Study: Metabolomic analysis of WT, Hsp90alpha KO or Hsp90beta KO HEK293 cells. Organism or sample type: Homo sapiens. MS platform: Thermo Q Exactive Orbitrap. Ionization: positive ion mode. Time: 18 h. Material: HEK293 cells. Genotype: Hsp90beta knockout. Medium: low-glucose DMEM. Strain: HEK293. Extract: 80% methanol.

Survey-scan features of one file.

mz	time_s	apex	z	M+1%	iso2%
202.107	721	4.1e4	-	-	-
98.000	721	3.6e4	-	-	-
257.042	723	2.1e5	-	-	-
212.026	723	1.9e5	-	-	-
850.665	723	1.7e5	2	56	-
750.622	723	1.1e5	2	48	-
951.168	723	7.6e4	-	-	-
956.684	723	7.6e4	-	-	-
606.144	723	7.6e4	-	-	-
686.110	723	6.9e4	-	-	-
101.071	723	6.8e4	-	-	-
645.103	723	6.3e4	-	-	-
215.157	723	6.1e4	-	-	-
199.180	723	5.4e4	-	-	-
367.077	723	4.8e4	-	-	-
164.143	723	4.6e4	-	-	-
320.075	723	3.8e4	-	-	-
325.101	724	2.1e5	-	-	-
475.075	724	1.9e5	-	-	-
70.456	724	1.6e5	-	-	-
170.058	724	1.4e5	-	-	-
158.045	724	1.2e5	-	-	-
541.095	724	1.2e5	-	-	-
845.651	724	1.1e5	-	-	-
739.632	724	1.1e5	-	-	-
404.236	724	8.0e4	-	-	-
387.091	724	6.6e4	-	-	-
961.657	724	6.4e4	2	75	-
70.455	724	5.6e4	-	-	-
93.904	724	4.9e4	-	-	-
123.100	724	4.8e4	-	-	-
259.048	724	4.5e4	-	-	-
536.078	725	2.0e5	1	22	25
122.995	725	1.8e5	-	-	-
950.667	725	1.6e5	-	-	-
166.097	725	1.3e5	-	-	-
405.068	725	1.3e5	-	-	-
342.069	725	1.2e5	-	-	-
184.048	725	1.0e5	-	-	-
271.116	725	1.0e5	-	-	-
491.032	725	9.8e4	-	-	-
847.628	725	9.5e4	-	-	-
241.049	725	9.0e4	-	-	-
747.113	725	8.7e4	-	-	-
167.045	725	7.4e4	-	-	-
239.031	725	5.6e4	-	-	-
313.163	725	4.7e4	-	-	-
953.648	725	4.2e4	-	-	-
251.185	725	4.2e4	-	-	-
344.076	725	4.1e4	-	-	-
218.139	725	2.3e4	-	-	-
328.053	726	1.9e5	-	-	-
123.979	726	1.6e5	-	-	-
165.006	726	1.1e5	-	-	-
347.086	726	1.0e5	-	-	-
214.090	726	8.2e4	-	-	-
152.021	726	6.2e4	-	-	-
133.074	726	6.0e4	-	-	-
752.129	726	5.8e4	-	-	-
139.050	726	5.6e4	-	-	-
241.038	726	4.9e4	-	-	-
747.626	726	4.6e4	-	-	-
99.421	726	3.8e4	-	-	-
332.043	726	2.3e4	-	-	-
423.130	727	3.0e5	-	-	-
644.089	727	2.9e5	1	17	-
327.049	727	2.1e5	-	-	-
416.117	727	1.1e5	-	-	-
855.123	727	1.1e5	-	-	-
329.056	727	9.2e4	-	-	-
953.146	727	8.7e4	-	-	-
280.102	727	7.3e4	-	-	-
184.085	727	7.3e4	-	-	-
99.422	727	5.6e4	-	-	-
450.333	727	5.2e4	-	-	-
128.143	727	5.1e4	-	-	-
217.107	727	4.3e4	-	-	-
122.844	727	4.3e4	-	-	-
446.127	727	3.9e4	-	-	-
71.006	727	3.9e4	-	-	-
74.577	727	3.3e4	-	-	-
642.082	729	9.9e4	1	52	-
136.089	729	9.8e4	-	-	-
510.027	729	9.2e4	-	-	-
620.171	729	4.7e4	-	-	-
539.088	729	4.6e4	-	-	-
79.352	729	4.2e4	-	-	-
158.118	729	4.0e4	-	-	-
536.165	729	3.7e4	-	-	-
963.164	729	3.6e4	-	-	-
234.098	729	3.4e4	-	-	-
235.092	730	1.7e5	-	-	-
615.153	730	1.7e5	-	-	-
391.284	730	1.3e5	-	-	-
175.144	730	8.8e4	-	-	-
197.165	730	8.3e4	-	-	-
205.155	730	8.1e4	-	-	-
618.164	730	6.8e4	-	-	-
167.081	730	5.0e4	-	-	-
208.075	730	3.6e4	-	-	-
